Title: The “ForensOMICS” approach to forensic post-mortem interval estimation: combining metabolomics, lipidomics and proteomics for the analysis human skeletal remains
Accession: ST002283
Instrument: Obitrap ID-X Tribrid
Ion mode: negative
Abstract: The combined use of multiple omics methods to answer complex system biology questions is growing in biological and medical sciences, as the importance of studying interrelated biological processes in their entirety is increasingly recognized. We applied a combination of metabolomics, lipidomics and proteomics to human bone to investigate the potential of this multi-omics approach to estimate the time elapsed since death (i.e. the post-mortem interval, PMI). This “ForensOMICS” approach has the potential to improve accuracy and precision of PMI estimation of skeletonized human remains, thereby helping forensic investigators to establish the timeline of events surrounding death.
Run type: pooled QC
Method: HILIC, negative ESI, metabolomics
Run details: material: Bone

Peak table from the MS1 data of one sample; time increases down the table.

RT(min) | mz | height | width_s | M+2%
8.19 | 698.500 | 5.2e4 | 3 | -
8.19 | 833.564 | 5.0e4 | 23 | -
8.20 | 892.654 | 8.1e4 | 7 | -
8.20 | 769.580 | 4.6e4 | 7 | -
8.21 | 957.735 | 1.8e5 | 11 | -
8.21 | 1014.708 | 1.7e5 | 5 | 22
8.21 | 931.721 | 1.2e5 | 19 | -
8.21 | 874.573 | 7.8e4 | 6 | -
8.21 | 599.325 | 4.8e4 | 36 | -
8.22 | 609.344 | 1.8e5 | 5 | -
8.22 | 801.622 | 1.6e5 | 6 | -
8.22 | 847.664 | 1.2e5 | 7 | -
8.22 | 832.651 | 7.1e4 | 6 | -
8.22 | 908.645 | 5.9e4 | 61 | -
8.22 | 819.613 | 5.7e4 | 5 | -
8.22 | 867.631 | 5.2e4 | 18 | -
8.22 | 684.338 | 5.0e4 | 72 | -
8.22 | 915.651 | 4.9e4 | 23 | -
8.22 | 929.703 | 4.7e4 | 11 | -
8.22 | 673.392 | 4.4e4 | 23 | -
8.22 | 721.410 | 4.4e4 | 30 | -
8.22 | 535.383 | 4.4e4 | 15 | -
8.23 | 796.597 | 2.1e5 | 16 | -
8.23 | 898.631 | 1.4e5 | 5 | -
8.23 | 891.652 | 9.2e4 | 11 | -
8.23 | 965.613 | 8.9e4 | 5 | -
8.23 | 875.618 | 7.8e4 | 10 | -
8.23 | 795.557 | 5.5e4 | 6 | -
8.24 | 817.578 | 1.8e5 | 5 | -
8.24 | 709.560 | 1.0e5 | 5 | -
8.24 | 622.539 | 6.9e4 | 7 | -
8.24 | 873.564 | 5.1e4 | 5 | -
8.24 | 773.566 | 4.5e4 | 3 | -
8.24 | 805.578 | 2.0e5 | 5 | -
8.24 | 907.643 | 5.3e4 | 34 | -
8.25 | 815.637 | 2.4e5 | 7 | -
8.25 | 610.539 | 1.9e5 | 6 | -
8.25 | 955.701 | 1.7e5 | 31 | -
8.25 | 451.309 | 1.6e5 | 117 | -
8.25 | 939.600 | 1.5e5 | 5 | 25
